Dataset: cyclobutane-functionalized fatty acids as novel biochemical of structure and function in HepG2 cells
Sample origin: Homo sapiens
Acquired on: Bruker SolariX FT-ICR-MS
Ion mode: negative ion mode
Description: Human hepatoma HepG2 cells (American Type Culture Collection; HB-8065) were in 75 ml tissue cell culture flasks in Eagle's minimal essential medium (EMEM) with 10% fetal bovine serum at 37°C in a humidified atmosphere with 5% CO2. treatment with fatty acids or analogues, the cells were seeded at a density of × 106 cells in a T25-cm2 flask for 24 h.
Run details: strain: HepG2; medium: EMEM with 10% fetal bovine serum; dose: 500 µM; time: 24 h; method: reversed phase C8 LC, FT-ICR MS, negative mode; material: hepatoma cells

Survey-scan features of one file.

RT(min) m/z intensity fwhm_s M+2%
25.18 650.485 8.7e4 9 -
25.21 813.518 1.2e5 7 -
25.21 838.529 1.1e5 8 -
25.21 857.653 9.6e4 13 -
25.21 779.546 8.9e4 4 -
25.24 775.514 1.0e5 12 -
25.24 608.515 8.6e4 8 -
25.24 268.203 5.2e4 5 -
25.26 777.594 9.5e4 19 -
25.29 806.475 1.3e5 12 -
25.30 661.492 1.3e5 6 -
25.32 369.250 9.6e4 11 -
25.33 147.709 8.0e4 6 -
25.35 687.466 1.2e5 7 -
25.35 304.876 5.7e4 7 -
25.36 687.506 8.0e4 10 -
25.38 860.521 1.3e5 19 -
25.38 1679.035 1.2e5 9 -
25.38 746.496 1.1e5 13 -
25.38 382.257 1.1e5 10 -
25.38 585.520 1.1e5 4 -
25.38 1655.025 8.9e4 8 -
25.39 635.477 8.6e4 10 -
25.39 152.913 8.3e4 6 -
25.41 934.619 1.3e5 6 -
25.44 581.516 1.2e5 13 -
25.45 776.503 8.4e4 6 -
25.45 253.514 7.9e4 13 -
25.50 952.629 1.1e5 6 -
25.50 850.538 1.1e5 17 -
25.51 262.187 9.3e4 12 -
25.53 229.506 1.2e5 13 -
25.53 1551.988 1.0e5 5 -
25.53 862.538 9.3e4 11 -
25.54 638.496 1.2e5 10 -
25.54 1279.765 1.0e5 8 -
25.54 733.534 9.1e4 7 -
25.57 816.539 1.1e5 10 -
25.57 278.860 7.4e4 9 -
25.59 737.519 1.0e5 12 -
25.59 916.575 9.8e4 6 -
25.60 296.540 1.4e5 13 -
25.62 1605.007 1.3e5 8 -
25.62 782.477 1.2e5 12 -
25.62 836.503 1.2e5 14 -
25.62 832.575 1.1e5 5 -
25.63 357.250 8.3e4 9 -
25.63 1050.640 8.1e4 9 -
25.65 812.506 1.1e5 5 -
25.68 1457.983 1.2e5 8 -
25.68 927.571 1.0e5 5 -
25.69 1527.994 1.2e5 13 -
25.71 1530.988 1.3e5 9 -
25.71 456.784 9.0e4 4 -
25.71 182.727 7.4e4 4 -
25.72 271.524 1.3e5 12 -
25.72 799.513 1.3e5 19 -
25.72 981.100 1.2e5 6 -
25.74 826.560 1.1e5 9 -
25.74 370.258 6.6e4 7 -
25.75 270.859 1.4e5 32 -
25.75 814.550 1.3e5 10 -
25.75 370.270 1.3e5 41 -
25.75 826.519 1.1e5 26 -
25.77 148.112 5.9e4 4 -
25.81 271.194 7.3e4 30 -
25.84 661.492 1.3e5 17 -
25.84 824.524 1.1e5 6 -
25.84 296.540 7.3e4 6 -
25.86 889.533 1.2e5 7 -
25.86 671.452 1.2e5 17 -
25.89 1522.016 1.2e5 9 -
25.92 275.531 7.4e4 26 -
25.96 1581.995 1.0e5 4 -
25.96 865.557 9.7e4 9 -
25.99 636.545 1.3e5 10 -
26.01 842.569 1.3e5 20 -
26.04 1548.027 1.2e5 11 -
26.04 249.533 6.6e4 6 -
26.07 778.544 1.1e5 7 -
26.08 818.572 1.1e5 8 -
26.08 1496.997 1.1e5 5 -
26.11 1555.009 1.2e5 5 -
26.12 395.279 1.3e5 19 -
26.14 1494.031 1.1e5 7 -
26.15 739.495 1.4e5 17 -
26.15 741.484 1.4e5 28 -
26.15 1520.002 9.4e4 8 -
26.15 395.265 7.8e4 6 -
26.17 827.083 1.2e5 10 -
26.18 748.536 8.4e4 6 -
26.18 650.745 8.3e4 5 -
26.20 988.663 9.9e4 9 -
26.21 258.186 6.8e4 9 -
26.23 878.569 7.0e4 6 -
26.29 723.481 1.2e5 10 -
26.29 1523.021 1.2e5 14 -
26.29 748.535 1.1e5 13 -
26.29 1051.700 1.1e5 9 -
26.29 264.195 6.4e4 6 -
26.30 1562.025 1.0e5 8 -
26.30 992.659 9.5e4 8 -
26.30 673.467 8.9e4 6 -
26.30 837.528 7.7e4 9 -
26.32 766.446 1.3e5 4 -
26.32 511.401 1.2e5 14 -
26.32 830.517 1.2e5 12 -
26.33 766.456 1.4e5 23 -
26.33 766.587 1.4e5 15 -
26.33 981.100 8.5e4 10 -
26.35 815.531 1.2e5 8 -
26.38 1605.081 1.1e5 8 -
26.38 238.178 7.6e4 11 -
26.38 153.516 6.4e4 4 -
26.39 1554.004 1.4e5 18 -
26.42 839.542 9.5e4 4 -
26.42 826.560 8.0e4 8 -
26.42 275.531 7.6e4 12 -
26.44 1524.021 1.3e5 7 -
26.45 836.524 1.3e5 6 -
26.45 740.542 1.2e5 8 -
26.45 715.537 9.4e4 5 -
26.45 230.525 6.7e4 7 -
26.47 778.520 1.3e5 9 -
26.51 724.513 1.3e5 28 -
26.51 790.414 9.6e4 7 -
26.51 221.853 7.5e4 8 -
26.51 262.859 6.1e4 7 -
26.53 747.523 1.2e5 21 -
26.54 642.527 1.0e5 13 -
26.54 819.555 8.8e4 10 -
26.56 344.258 9.6e4 9 -
26.57 1364.022 1.1e5 8 -
26.57 650.094 7.3e4 5 -
26.59 878.568 9.4e4 4 -
26.59 667.539 8.4e4 7 -
26.60 742.464 1.3e5 11 -
26.60 1502.041 1.0e5 7 -
26.60 335.585 7.0e4 5 -
26.62 718.530 8.8e4 6 -
26.63 805.515 1.2e5 13 -
26.63 358.258 9.9e4 13 -
26.66 148.515 1.3e5 14 -
26.66 143.312 5.8e4 6 -
26.68 371.780 1.2e5 19 -
26.69 249.533 8.6e4 83 -
26.71 1525.037 1.4e5 10 -
26.71 264.195 8.7e4 27 -
26.71 247.524 8.6e4 13 -
26.72 788.507 1.2e5 9 -
26.77 1035.707 1.1e5 6 -
26.77 700.486 8.6e4 6 -
26.80 687.530 1.1e5 4 -
26.81 1389.028 1.4e5 10 -
26.81 747.576 1.1e5 13 -
26.81 1538.046 1.0e5 8 -
26.81 787.513 8.3e4 7 -
26.83 1420.078 1.3e5 16 -
26.84 765.525 1.3e5 9 -
26.84 1008.688 1.3e5 7 -
26.84 747.523 1.2e5 10 -
26.84 358.792 1.1e5 13 -
26.86 866.524 1.2e5 10 -
26.90 768.565 1.1e5 4 -
26.90 725.497 9.4e4 25 -
26.93 1524.029 1.3e5 5 -
26.93 840.556 1.2e5 31 -
26.93 650.597 1.1e5 11 -
26.95 844.565 1.1e5 15 -
26.96 1448.041 1.0e5 9 -
26.98 1525.032 1.3e5 8 -
26.98 774.492 1.3e5 31 -
26.98 834.507 8.9e4 7 -
26.99 993.699 1.2e5 8 -
27.01 700.486 1.2e5 13 -
27.02 807.576 1.0e5 12 -
27.04 748.535 1.1e5 8 -
27.04 258.186 9.3e4 68 -
27.04 650.188 6.1e4 5 -
27.08 694.557 9.5e4 6 -
27.08 451.446 9.3e4 5 -
27.10 774.529 1.3e5 33 -
27.10 731.567 1.2e5 6 -
27.10 790.519 9.4e4 5 -
27.11 230.881 8.2e4 4 -
27.13 796.558 1.3e5 20 -
27.14 778.478 1.1e5 12 -
27.14 810.507 9.5e4 6 -
27.16 834.508 8.6e4 7 -
27.19 803.499 1.1e5 20 -
27.22 769.578 1.2e5 19 -
27.25 832.532 1.1e5 12 -
27.25 768.461 8.3e4 13 -
27.25 264.867 6.5e4 11 -
27.26 866.525 1.2e5 8 -
27.26 256.864 8.0e4 13 -
27.26 153.719 7.4e4 13 -
27.29 819.573 8.8e4 9 -
27.31 768.474 1.1e5 4 -
27.32 830.550 9.7e4 10 -
